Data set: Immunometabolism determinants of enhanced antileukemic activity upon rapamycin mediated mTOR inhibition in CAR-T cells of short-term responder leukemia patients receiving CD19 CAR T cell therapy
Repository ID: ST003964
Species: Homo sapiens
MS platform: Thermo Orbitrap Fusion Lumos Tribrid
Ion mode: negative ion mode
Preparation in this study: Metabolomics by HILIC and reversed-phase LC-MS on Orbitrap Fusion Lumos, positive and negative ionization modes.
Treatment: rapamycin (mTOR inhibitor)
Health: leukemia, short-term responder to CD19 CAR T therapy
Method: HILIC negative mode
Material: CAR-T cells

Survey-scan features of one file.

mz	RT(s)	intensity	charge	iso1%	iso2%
294.1793	736	7.4e4	-	-	-
173.0455	736	6.9e4	-	-	-
248.9838	736	6.2e4	-	-	-
331.0719	736	7.6e4	-	-	-
444.0325	736	7.0e4	-	-	-
214.9685	736	6.1e4	-	-	-
309.1710	736	5.7e4	-	-	-
273.8910	736	5.5e4	-	-	-
173.0819	736	4.3e4	-	-	-
121.0295	737	2.1e5	-	-	-
165.0407	737	6.6e4	-	-	-
175.0360	739	6.9e4	-	-	-
227.0050	739	4.9e4	-	-	-
145.0508	739	1.6e5	-	-	-
193.0354	739	7.7e4	-	-	-
345.0107	740	1.8e5	1	15	-
129.0558	740	1.8e5	-	-	-
166.9838	740	1.0e5	-	-	-
427.0136	740	8.5e4	-	-	-
221.1547	740	7.1e4	-	-	-
405.0315	740	6.5e4	-	-	-
156.9440	740	5.1e4	-	-	-
265.0975	740	5.1e4	-	-	-
202.0264	740	4.1e4	-	-	-
253.0499	740	8.5e4	-	-	-
134.0473	740	8.1e4	-	-	-
236.1054	740	7.3e4	-	-	-
268.9421	740	6.2e4	-	-	-
221.0714	740	4.9e4	-	-	-
178.9727	741	1.8e5	-	-	-
267.0722	741	8.1e4	-	-	-
175.0612	741	6.6e4	-	-	-
206.0730	741	4.5e4	-	-	-
101.0245	742	4.2e5	-	-	-
250.0310	742	4.1e5	-	-	-
133.0143	742	3.9e5	-	-	-
94.9808	742	3.8e5	-	-	-
171.0663	742	3.6e5	1	10	-
129.0194	742	1.4e5	-	-	-
320.0112	742	1.1e5	-	-	-
127.0765	742	8.2e4	-	-	-
326.0172	742	6.1e4	-	-	-
332.0342	742	4.9e4	-	-	-
341.9927	742	4.8e4	-	-	-
114.0276	743	3.4e5	-	-	-
79.9574	743	5.7e4	-	-	-
231.0236	743	4.8e4	-	-	-
515.0913	743	2.7e5	1	18	-
244.0141	743	2.2e5	-	-	-
103.0037	743	1.5e5	-	-	-
537.0735	743	1.2e5	1	21	-
492.0641	743	1.0e5	-	-	-
261.9867	743	9.6e4	-	-	-
514.0460	743	6.3e4	-	-	-
254.9841	743	5.8e4	-	-	-
362.0237	743	4.8e4	-	-	-
259.9863	743	4.3e4	-	-	-
353.0280	744	3.6e5	1	9	-
349.0189	744	2.1e5	1	10	41
371.0008	744	1.9e5	-	-	-
147.0430	744	1.4e5	1	10	-
340.0417	744	1.1e5	-	-	-
528.0804	744	9.9e4	1	21	-
522.0636	744	9.0e4	-	-	-
191.0086	744	8.6e4	-	-	-
375.0190	744	6.0e4	-	-	-
318.0598	744	4.7e4	-	-	-
484.1166	744	4.5e4	-	-	-
133.0143	744	4.0e5	-	-	-
331.0462	744	3.6e5	1	17	-
121.0445	744	2.3e5	-	-	-
129.0194	744	1.7e5	-	-	-
85.0295	744	1.2e5	-	-	-
347.0186	744	8.5e4	-	-	-
369.0006	744	8.1e4	-	-	-
372.9962	744	7.8e4	-	-	-
506.0979	744	6.3e4	-	-	-
293.0993	744	5.4e4	-	-	-
245.9712	744	5.1e4	-	-	-
183.9708	744	4.6e4	-	-	-
540.0368	744	4.2e4	-	-	-
228.0490	745	3.5e5	1	7	-
457.0221	745	1.3e5	1	12	-
435.0399	745	1.0e5	-	-	-
316.0069	745	6.9e4	-	-	-
189.0406	745	4.6e4	-	-	-
347.0400	746	1.8e5	1	11	-
328.0587	746	1.1e5	-	-	-
211.9965	746	6.8e4	-	-	-
451.0054	746	6.0e4	-	-	-
479.0044	746	5.8e4	-	-	-
191.0673	746	4.5e4	-	-	-
125.9001	746	4.4e4	-	-	-
472.9872	746	4.2e4	-	-	-
287.9866	746	4.3e5	-	-	-
306.0767	746	4.2e5	1	12	5
281.9697	746	7.4e4	-	-	-
145.0144	746	5.6e4	-	-	-
385.9639	747	1.9e5	-	-	-
407.9458	747	9.1e4	-	-	-
363.9821	747	7.1e4	-	-	-
309.9689	747	6.3e4	-	-	-
299.9426	747	5.3e4	-	-	-
505.9228	747	5.3e4	-	-	-
401.9290	747	4.9e4	-	-	-
379.9469	747	4.3e4	-	-	-
232.9248	747	1.2e5	-	-	-
112.0122	747	7.2e4	-	-	-
202.9456	747	6.6e4	-	-	-
74.0248	748	7.2e4	-	-	-
267.9685	748	5.5e4	-	-	-
114.0277	748	4.2e5	-	-	-
113.0214	748	3.1e5	-	-	-
241.0120	748	2.5e5	-	-	-
234.9138	748	2.5e5	-	-	-
229.0120	748	2.4e5	-	-	-
252.9244	748	2.3e5	-	-	-
456.8467	748	1.4e5	-	-	-
146.0097	748	8.9e4	-	-	-
89.0213	748	6.1e4	-	-	-
312.8915	748	4.3e4	-	-	-
96.9605	749	4.5e5	-	-	-
197.0490	749	3.2e5	-	-	-
198.9833	749	2.9e5	-	-	-
444.0334	749	2.4e5	1	10	-
96.9756	749	1.9e5	-	-	-
421.0061	749	1.5e5	1	10	-
268.9834	749	1.3e5	-	-	-
318.8770	749	1.1e5	-	-	-
175.9466	749	7.7e4	-	-	-
338.9890	749	4.2e4	-	-	-
129.0194	749	1.3e5	-	-	-
356.8620	749	7.4e4	-	-	-
296.8696	749	6.8e4	-	-	-
88.9881	750	2.1e5	-	-	-
173.0092	751	1.6e5	-	-	-
158.9255	751	1.3e5	-	-	-
554.8236	751	5.8e4	-	-	-
273.0382	751	5.7e4	-	-	-
326.9892	751	4.8e4	-	-	-
444.8202	751	4.6e4	-	-	-
159.9654	751	4.1e4	-	-	-
434.8647	751	2.9e5	-	-	-
196.8948	751	2.8e5	-	-	-
314.8805	751	2.7e5	-	-	-
94.9808	751	2.0e5	-	-	-
532.8420	751	1.5e5	-	-	-
196.9507	751	1.4e5	-	-	-
510.8599	751	9.5e4	-	-	-
394.8466	751	9.0e4	-	-	-
296.8951	751	7.7e4	-	-	-
210.9626	751	7.7e4	-	-	-
446.8207	751	6.9e4	-	-	-
512.8235	751	6.9e4	-	-	-
256.9101	751	6.6e4	-	-	-
178.9403	751	6.3e4	-	-	-
186.9651	751	5.8e4	-	-	-
630.8196	751	5.1e4	-	-	-
338.9168	751	4.2e4	-	-	-
278.9497	752	2.4e5	-	-	-
414.8465	752	1.4e5	-	-	-
390.9009	752	1.2e5	-	-	-
255.9130	752	9.0e4	-	-	-
203.0310	752	5.4e4	-	-	-
526.8253	752	5.2e4	-	-	-
256.9177	752	4.8e4	-	-	-
274.8723	752	4.1e4	-	-	-
348.8435	752	6.1e4	-	-	-
316.9677	752	4.0e4	-	-	-
191.0301	753	1.4e5	-	-	-
88.0404	753	1.4e5	-	-	-
291.0836	753	1.4e5	-	-	-
195.0552	753	1.1e5	-	-	-
428.8478	753	9.4e4	-	-	-
274.1047	753	7.4e4	-	-	-
177.0343	753	5.9e4	-	-	-
202.9391	753	4.8e4	-	-	-
346.8430	753	4.5e4	-	-	-
450.8300	753	8.3e4	-	-	-
279.0147	753	5.4e4	-	-	-
312.8600	753	5.1e4	-	-	-
112.0151	754	9.4e4	-	-	-
300.0492	754	9.0e4	-	-	-
312.9426	754	6.0e4	-	-	-
251.9892	754	5.7e4	-	-	-
436.8284	754	4.8e4	-	-	-
232.9025	754	4.6e4	-	-	-
230.0072	755	1.4e5	-	-	-
304.0611	755	1.2e5	-	-	-
78.9612	755	1.2e5	-	-	-
80.9633	755	4.5e4	-	-	-
226.9869	755	4.1e4	-	-	-
271.0461	755	4.1e4	-	-	-
121.0296	755	2.0e5	-	-	-
318.0767	755	9.6e4	-	-	-
258.0385	755	7.9e4	-	-	-
243.8636	755	5.8e4	-	-	-
321.0877	755	5.0e4	-	-	-
396.8543	755	4.3e4	-	-	-
88.0404	756	1.9e5	-	-	-
